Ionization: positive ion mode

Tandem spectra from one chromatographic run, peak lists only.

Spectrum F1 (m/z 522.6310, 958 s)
87.040	35
99.044	35
270.307	29
270.318	84
299.347	31
309.272	49
309.285	81
310.280	54
479.390	62
479.412	26
495.834	66
503.151	28
520.390	25
522.632	100

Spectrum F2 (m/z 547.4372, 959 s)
113.133	5
177.113	5
193.013	99
194.009	5
194.018	5
211.031	10
298.351	9
305.139	100
305.169	10
305.204	5
306.144	16
323.150	54
323.176	11
381.061	12

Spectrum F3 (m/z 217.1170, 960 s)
79.896	42
113.988	90
133.092	58
133.108	77
145.090	84
152.960	39
156.960	52
159.114	68
160.110	77
161.210	52
173.851	39
179.085	74
186.118	100
198.047	64

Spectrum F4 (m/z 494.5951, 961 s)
116.055	24
251.043	49
270.316	100
270.863	26
271.317	36
283.180	33
322.818	33
349.806	30
363.165	26
375.821	25
393.728	26
475.832	34
476.302	29
477.814	33

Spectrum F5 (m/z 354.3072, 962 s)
92.057	21
103.076	100
105.071	21
120.072	22
140.071	24
145.123	21
150.975	23
161.093	40
171.123	22
175.141	25
177.094	32
211.090	23
213.090	21
352.244	22

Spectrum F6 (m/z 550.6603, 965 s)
175.134	29
193.014	57
194.016	24
195.027	23
211.024	22
215.171	24
297.272	47
298.342	100
298.366	22
305.138	29
305.148	34
306.142	46
323.147	18
323.165	22

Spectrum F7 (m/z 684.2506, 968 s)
117.092	28
167.056	41
225.043	29
239.097	85
282.284	39
299.054	26
300.287	40
359.027	100
360.030	50
429.080	36
429.099	35
430.083	31
648.641	27
666.637	32

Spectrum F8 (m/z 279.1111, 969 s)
113.011	7
121.026	12
121.037	14
121.105	9
128.063	18
149.022	100
149.035	17
153.073	9
171.039	15
173.055	19
183.032	12
201.045	30
202.051	12
219.058	75

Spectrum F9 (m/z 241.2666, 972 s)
102.951	69
103.057	62
115.043	67
125.060	74
144.083	67
144.985	64
171.969	82
183.077	67
185.119	64
194.190	74
203.146	72
208.826	80
224.198	100
225.105	80

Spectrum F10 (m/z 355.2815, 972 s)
87.046	10
101.099	11
103.075	100
104.090	11
150.981	9
164.166	11
175.153	13
265.274	10
279.095	9
321.240	11
324.985	9
353.295	27
353.309	21
355.284	12

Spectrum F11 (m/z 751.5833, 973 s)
87.044	100
96.925	56
115.078	70
117.092	90
233.180	63
265.970	40
299.731	46
309.138	40
339.285	51
342.753	44
377.259	56
380.775	40
526.882	49
680.592	48

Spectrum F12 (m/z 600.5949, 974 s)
119.083	16
133.088	16
233.176	14
264.268	39
282.279	100
283.288	13
300.281	25
416.252	18
564.531	32
565.533	20
582.545	82
583.555	53
583.577	33
592.932	21

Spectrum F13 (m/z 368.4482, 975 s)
140.065	64
141.129	75
149.162	61
167.086	64
171.137	59
184.988	64
185.138	70
193.157	68
225.902	68
280.227	73
290.991	66
310.148	73
311.219	100
327.185	66

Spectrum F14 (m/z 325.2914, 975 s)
83.061	36
85.036	32
99.047	35
115.022	35
120.081	32
197.115	49
219.066	42
224.949	35
235.239	35
256.973	37
268.152	35
305.138	35
309.189	43
323.317	100

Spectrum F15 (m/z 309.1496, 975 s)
127.084	25
129.125	25
141.058	25
145.079	25
145.101	28
149.023	42
173.105	25
180.158	25
198.092	27
205.204	25
237.119	27
238.157	31
292.220	25
309.150	100

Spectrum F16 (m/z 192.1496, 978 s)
89.039	15
90.048	17
103.053	15
105.069	60
106.111	12
107.051	51
108.905	42
133.064	100
133.090	9
134.067	10
135.044	86
136.049	10
163.120	9
179.093	9

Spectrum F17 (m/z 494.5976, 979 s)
177.116	25
211.154	27
242.294	35
270.316	100
271.320	41
272.332	27
281.114	24
282.253	24
283.180	38
298.346	60
307.222	26
381.803	24
399.792	35
435.285	30

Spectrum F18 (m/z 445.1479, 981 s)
95.098	26
101.072	22
115.137	22
133.085	22
149.024	100
164.001	23
186.024	22
207.028	24
316.059	24
333.168	37
359.031	30
361.018	25
386.165	34
443.336	40

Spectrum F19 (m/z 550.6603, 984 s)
137.072	14
147.082	16
177.161	15
194.026	15
223.068	34
261.847	14
298.344	100
299.356	30
306.148	21
381.062	19
382.064	14
385.083	16
385.322	15
389.185	17

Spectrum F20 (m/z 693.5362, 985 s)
87.047	67
88.048	60
115.074	55
117.096	60
157.122	100
175.134	50
175.149	61
203.129	78
221.148	49
284.708	95
349.271	45
395.273	48
529.374	58
616.469	47

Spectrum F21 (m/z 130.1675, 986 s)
88.115	100
90.010	83
99.874	37
100.952	67
104.902	30
118.949	93

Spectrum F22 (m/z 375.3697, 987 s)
101.052	79
119.968	84
127.145	79
135.120	84
159.081	87
206.098	87
218.193	100
225.162	82
226.059	100
275.107	79
279.113	87
356.246	82
373.140	82
373.311	82

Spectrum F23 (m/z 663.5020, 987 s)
117.091	27
157.122	27
185.121	23
221.153	24
383.141	52
383.184	30
387.230	25
439.186	61
439.204	100
440.213	51
495.272	86
496.257	39
608.384	27
608.402	56

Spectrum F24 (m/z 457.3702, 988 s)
146.091	19
199.125	16
208.118	17
233.094	51
251.093	17
251.110	20
270.045	17
288.100	16
315.176	19
345.219	100
345.287	24
363.235	24
455.266	35
455.324	19

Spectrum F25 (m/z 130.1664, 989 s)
88.115	19
101.092	19
107.951	17
121.968	100
122.112	15
126.931	6

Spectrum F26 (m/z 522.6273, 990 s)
120.934	40
227.165	40
263.117	35
268.303	64
270.311	100
298.347	83
299.352	88
311.260	35
319.834	35
357.144	63
439.844	47
474.345	42
504.138	56
520.580	40

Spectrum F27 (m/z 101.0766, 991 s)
83.023	86
84.868	34
98.986	100

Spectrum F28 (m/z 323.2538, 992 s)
85.065	46
96.925	48
125.096	56
140.065	52
158.096	54
185.129	56
187.095	48
187.111	43
193.009	100
215.998	39
229.195	48
279.101	52
321.166	56
321.270	48

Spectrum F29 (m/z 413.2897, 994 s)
117.092	12
173.135	11
189.016	21
271.170	17
271.180	26
281.148	10
301.140	100
301.158	18
302.143	19
355.143	15
357.148	27
395.327	10
411.304	11
411.325	41

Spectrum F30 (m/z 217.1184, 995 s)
95.049	73
95.085	61
132.077	79
135.095	100
150.986	79
157.025	67
159.108	73
159.970	73
171.045	61
172.101	73
177.087	73
178.005	91
183.094	64
186.129	85

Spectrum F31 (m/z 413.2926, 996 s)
189.015	23
205.182	5
213.127	7
244.088	7
271.158	15
301.143	100
301.182	10
302.146	13
342.164	11
357.146	12
371.169	15
385.078	6
395.332	7
411.302	8

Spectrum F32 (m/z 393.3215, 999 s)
113.132	4
121.029	3
127.149	2
149.024	100
149.051	4
150.027	11
150.045	3
167.034	15
183.211	4
195.124	3
241.250	2
241.259	2

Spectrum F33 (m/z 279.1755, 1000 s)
95.004	13
121.028	11
149.023	100
150.022	17
154.079	17
154.106	8
171.042	11
171.052	9
173.050	26
183.037	10
201.047	44
219.056	37
219.068	29
220.062	8

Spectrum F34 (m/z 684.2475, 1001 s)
167.055	47
225.044	65
239.095	34
264.263	26
285.010	42
299.062	28
310.312	48
355.068	49
359.031	100
361.033	37
429.086	77
430.094	34
496.272	29
664.461	28

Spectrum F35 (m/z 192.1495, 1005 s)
77.039	5
79.054	5
80.058	5
89.039	18
90.046	20
103.054	22
105.070	84
106.079	5
107.049	44
123.971	4
133.065	82
134.068	18
135.044	100
167.074	3

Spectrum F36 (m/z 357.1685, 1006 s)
91.056	48
103.092	43
117.055	38
219.062	34
219.112	33
229.154	39
244.940	37
289.120	38
300.129	35
313.180	33
354.304	80
355.140	72
355.283	54
355.310	100

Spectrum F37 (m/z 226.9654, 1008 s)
81.070	26
90.976	100
95.085	25
96.083	19
99.083	11
109.067	16
135.118	13
158.964	23
168.082	13
171.003	10
186.108	11
211.099	13
225.139	10
225.155	18

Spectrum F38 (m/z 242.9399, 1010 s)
79.059	42
107.967	100
107.978	34
125.977	34
144.083	29
151.075	33
151.111	28
177.958	31
198.191	33
199.097	34
200.085	31
212.099	30
223.097	34
226.183	57

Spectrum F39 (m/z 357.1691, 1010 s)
123.939	3
142.943	7
176.145	3
183.117	4
198.972	4
241.027	3
267.037	3
301.140	3
314.102	3
327.044	3
329.060	3
355.153	100
355.203	8
355.240	3

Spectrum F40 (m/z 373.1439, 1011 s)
104.135	19
107.047	19
135.011	22
202.113	20
238.035	24
253.207	25
253.232	45
285.016	21
327.041	21
338.197	22
357.146	100
371.128	49
371.159	74
371.213	29

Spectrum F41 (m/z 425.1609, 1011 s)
161.050	3
355.154	27
355.189	4
356.150	4
357.147	100
357.198	5
358.134	5
358.160	17
375.154	13
375.166	8
376.157	4
398.165	7
398.181	6
399.177	3

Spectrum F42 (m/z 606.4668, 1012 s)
87.045	100
99.078	38
117.097	39
149.048	29
203.129	44
284.710	51
285.019	31
299.068	25
355.069	71
355.090	34
357.150	61
373.112	31
373.125	29
493.343	26

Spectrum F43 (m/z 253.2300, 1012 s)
91.055	20
94.062	22
101.039	17
103.054	21
107.045	20
136.040	22
138.160	17
147.081	19
150.085	18
172.133	19
183.104	25
193.085	100
194.085	20
238.101	19

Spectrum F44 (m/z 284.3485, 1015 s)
99.080	59
107.965	100
120.973	80
133.087	74
135.116	57
140.069	57
145.067	74
184.129	72
197.982	67
216.851	67
220.864	59
224.134	61
237.096	61
240.137	65

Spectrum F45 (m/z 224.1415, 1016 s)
91.054	68
93.072	70
114.949	25
114.957	34
116.971	56
121.066	73
132.964	48
148.961	80
155.975	54
161.970	66
165.054	100
177.957	43
179.980	32
200.971	24

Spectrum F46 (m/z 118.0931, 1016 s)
75.925	52
76.931	45
92.948	68
94.944	59
95.013	62
96.033	39
96.954	35
97.011	100
105.038	90
105.052	35
106.031	34
114.045	60
115.048	34
115.961	86

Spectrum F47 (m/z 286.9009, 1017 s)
116.973	59
150.962	57
194.945	65
230.867	88
233.900	79
251.913	62
252.921	62
256.885	67
258.887	62
261.899	100
263.890	96
281.888	58
283.884	98
283.901	62

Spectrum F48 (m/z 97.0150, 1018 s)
73.942	29
86.007	37
88.007	100
90.944	28
92.949	37
94.941	34

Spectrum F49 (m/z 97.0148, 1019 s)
72.937	45
72.949	17
87.003	100
88.952	36
89.941	13
90.947	72
90.960	16
95.004	20

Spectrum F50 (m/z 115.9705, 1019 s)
72.936	70
90.999	31
92.943	29
95.012	64
97.994	33
98.012	36
100.005	62
100.959	31
102.945	27
102.963	58
105.041	93
106.952	30
109.011	100
113.964	55

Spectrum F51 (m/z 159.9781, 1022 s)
84.958	32
102.946	28
113.965	42
116.972	71
117.945	28
118.942	42
118.965	33
128.949	28
131.984	37
136.952	39
148.960	100
148.986	26
149.984	38
150.959	37

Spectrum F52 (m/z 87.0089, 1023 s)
70.941	83
72.937	59
81.936	100

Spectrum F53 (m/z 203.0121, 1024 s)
84.958	60
100.969	38
114.964	42
118.942	49
128.952	36
131.973	100
132.971	70
133.973	57
136.950	76
141.958	64
146.971	40
148.988	42
149.986	52
159.968	66

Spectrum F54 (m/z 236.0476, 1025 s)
106.993	21
114.983	14
118.942	25
125.001	25
130.997	14
141.959	14
158.973	34
174.989	17
176.985	100
176.999	22
189.884	14
193.027	13
194.989	15
226.893	14

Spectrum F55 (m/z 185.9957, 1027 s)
97.936	26
102.956	24
114.956	45
114.968	26
116.973	62
116.981	27
131.976	32
132.965	35
133.972	22
134.966	49
148.961	100
150.957	67
159.965	43
162.970	29

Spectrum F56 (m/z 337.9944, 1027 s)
197.893	12
198.855	16
206.867	12
215.903	10
226.891	7
254.881	13
272.853	100
273.853	11
274.848	17
277.911	7
288.876	7
294.869	7
297.868	11
298.869	15

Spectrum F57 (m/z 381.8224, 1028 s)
200.995	25
224.881	22
226.895	100
226.912	23
227.899	35
232.863	22
253.911	29
254.899	26
269.873	25
298.942	30
299.821	28
301.815	26
302.808	20
334.870	24

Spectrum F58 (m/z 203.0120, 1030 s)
90.949	40
100.968	46
113.965	90
130.965	45
130.975	42
131.973	100
132.997	54
136.952	79
148.965	54
148.990	39
149.983	37
159.967	98
162.968	42
176.985	45

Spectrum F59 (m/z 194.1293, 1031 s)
79.055	14
93.900	8
105.069	21
106.991	8
107.048	46
123.975	9
130.007	8
135.046	100
135.072	9
135.952	10
140.967	11
172.988	9
190.872	9
192.140	17

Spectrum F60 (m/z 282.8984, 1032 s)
118.947	37
199.041	37
208.878	30
213.890	35
214.014	28
218.872	39
224.879	28
226.893	97
236.880	42
249.911	36
253.885	40
254.896	35
259.893	100
281.100	53

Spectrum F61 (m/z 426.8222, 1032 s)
208.884	30
226.898	50
274.856	28
301.809	81
302.817	56
308.812	40
314.824	32
318.791	64
319.821	32
336.807	100
337.803	36
354.811	71
359.812	27
383.799	43

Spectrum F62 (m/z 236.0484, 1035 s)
100.969	7
114.984	7
124.999	7
132.995	13
136.953	11
149.069	8
153.955	9
161.985	7
176.984	100
177.003	16
177.986	35
193.022	9
194.995	20
211.942	9

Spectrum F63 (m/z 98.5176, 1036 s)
72.941	41
72.944	60
84.947	22
87.004	64
88.932	21
89.939	20
89.955	21
90.947	38
92.015	11
96.011	100
97.007	45

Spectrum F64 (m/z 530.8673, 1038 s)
208.880	35
226.897	26
254.887	40
330.807	29
330.820	38
381.800	49
382.815	24
471.796	39
487.807	37
489.811	100
503.839	60
503.844	72
505.726	25
507.816	33

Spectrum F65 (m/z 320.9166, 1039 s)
180.884	30
196.883	14
197.889	23
198.897	18
214.893	16
215.902	72
226.892	100
226.925	17
252.870	32
253.876	22
253.896	15
254.886	41
280.871	16
293.901	15

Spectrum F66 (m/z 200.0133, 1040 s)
89.940	23
113.964	80
120.960	34
130.965	43
131.973	100
132.994	34
136.955	44
141.956	42
148.975	23
149.982	23
159.970	94
159.983	27
176.986	44
177.977	30

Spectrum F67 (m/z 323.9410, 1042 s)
89.964	33
196.934	32
197.891	47
198.899	26
214.924	28
215.900	27
216.900	27
226.895	100
251.889	51
253.900	29
280.871	38
284.895	30
294.858	27
294.902	27

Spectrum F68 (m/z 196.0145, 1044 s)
79.058	14
107.048	79
108.054	26
118.954	14
133.007	13
135.043	100
136.049	26
136.062	26
138.070	13
139.072	15
155.970	14
164.953	13
170.994	14
194.118	51

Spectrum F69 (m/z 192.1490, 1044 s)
105.070	31
107.049	45
107.056	22
120.089	10
121.965	23
131.952	9
133.065	39
135.045	100
147.967	12
148.986	10
149.940	11
150.958	13
160.957	12
169.949	9

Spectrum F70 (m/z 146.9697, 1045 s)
84.959	51
89.039	15
104.952	24
116.870	9
121.027	21
121.040	15
121.963	100
123.896	12
123.965	29
125.962	22
133.028	8
141.974	25

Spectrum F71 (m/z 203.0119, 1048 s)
84.988	22
89.938	34
90.947	53
113.962	65
116.971	29
118.981	28
120.957	31
129.956	34
131.976	72
136.954	33
146.960	28
159.971	100
162.969	27
176.985	49

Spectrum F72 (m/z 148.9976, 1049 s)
86.878	20
90.905	100
93.051	35
93.943	14
116.972	64
121.028	31
123.958	26
123.968	25
124.969	21
125.965	30
131.980	41
134.077	14
137.039	65
142.187	12

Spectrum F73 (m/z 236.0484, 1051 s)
125.004	20
134.987	30
135.946	17
135.967	15
153.001	13
153.952	24
158.974	41
162.971	16
163.977	12
175.015	28
176.983	100
177.986	12
193.025	17
220.026	12

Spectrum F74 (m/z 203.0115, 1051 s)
72.936	33
84.959	30
102.948	38
113.966	61
130.942	35
134.976	45
136.951	82
141.956	84
148.991	69
150.989	36
159.971	100
162.983	33
176.985	65
177.974	38

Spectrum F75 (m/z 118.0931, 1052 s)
86.986	60
87.007	82
102.948	37
105.040	50
105.934	26
107.015	47
110.026	18
111.990	49
113.963	100
113.993	46

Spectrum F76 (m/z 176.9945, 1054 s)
75.986	19
100.963	23
113.962	17
118.088	19
119.048	21
125.003	21
129.967	25
135.949	21
136.961	19
136.988	18
137.036	100
146.967	19
148.066	19
148.993	19

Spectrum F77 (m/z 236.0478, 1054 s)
117.974	8
118.941	9
125.001	11
135.946	18
136.955	25
148.988	19
153.957	18
158.975	15
176.984	100
177.005	14
177.976	9
177.989	9
185.991	8
193.028	11

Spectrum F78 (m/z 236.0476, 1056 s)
106.991	15
125.001	26
132.996	17
135.945	13
136.952	20
152.993	14
153.955	17
155.971	16
158.974	14
163.976	15
176.984	100
177.009	14
180.982	14
194.994	26

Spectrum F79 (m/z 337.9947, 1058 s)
84.959	36
180.890	52
195.874	31
208.886	76
224.930	36
226.896	100
226.929	50
236.876	52
254.889	34
255.883	33
256.891	32
272.846	35
276.874	43
278.897	32

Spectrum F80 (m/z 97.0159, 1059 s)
77.021	43
87.013	100
90.950	87

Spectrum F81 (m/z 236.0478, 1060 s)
100.968	9
106.991	16
125.005	13
130.977	9
132.996	13
136.952	14
148.988	10
149.006	15
153.961	16
175.034	8
176.984	100
177.004	10
177.995	8
193.024	15

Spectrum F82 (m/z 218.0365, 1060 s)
90.947	13
100.970	21
114.987	25
118.939	13
130.980	13
132.996	30
135.944	17
136.953	21
148.991	33
153.955	18
159.971	22
176.986	100
177.990	18
194.994	26

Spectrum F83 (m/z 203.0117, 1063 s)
113.963	46
113.976	36
114.985	33
117.955	41
125.962	52
136.956	100
137.043	33
141.957	34
144.963	37
148.993	56
159.968	59
162.970	69
165.040	53
176.989	48

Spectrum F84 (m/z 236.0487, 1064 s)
125.004	50
135.971	20
136.949	24
152.994	30
156.010	19
158.976	61
163.978	29
165.944	21
176.985	100
177.987	30
177.991	21
193.029	28
193.988	21
194.998	22

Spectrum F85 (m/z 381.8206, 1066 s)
143.006	33
192.931	29
219.871	34
226.895	100
226.923	27
258.880	25
265.918	25
269.906	47
282.932	41
293.910	31
294.887	25
296.936	29
313.896	31
367.880	30

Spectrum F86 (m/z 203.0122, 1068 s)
90.950	47
113.963	43
118.938	34
130.980	29
131.979	37
132.991	33
136.957	29
141.961	34
148.988	26
149.980	32
163.945	33
166.977	30
176.983	100
181.950	26

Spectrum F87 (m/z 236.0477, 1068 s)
106.993	21
118.947	16
125.003	23
130.976	13
132.997	20
134.988	12
135.945	18
135.968	15
153.953	17
163.977	18
175.020	33
176.985	100
177.989	12
178.998	20

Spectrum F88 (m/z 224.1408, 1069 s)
91.055	61
92.055	21
93.069	84
103.052	10
119.049	9
121.065	58
122.066	11
136.963	9
148.975	9
158.903	10
161.974	8
165.056	100
165.081	8
212.940	9

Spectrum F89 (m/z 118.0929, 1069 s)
89.938	12
90.947	17
106.026	13
107.024	39
111.979	34
113.949	27
113.965	100
114.029	28
114.964	26

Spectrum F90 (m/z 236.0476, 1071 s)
106.993	22
118.948	11
125.004	42
133.002	12
135.971	23
136.953	17
153.956	20
158.972	19
158.987	32
175.082	11
176.985	100
178.015	11
187.965	11
200.000	20

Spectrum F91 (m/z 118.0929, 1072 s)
73.940	100
80.946	85
102.968	70
105.945	52
106.034	30
107.927	85
108.091	41
111.966	78
115.943	100
115.955	30
116.035	52
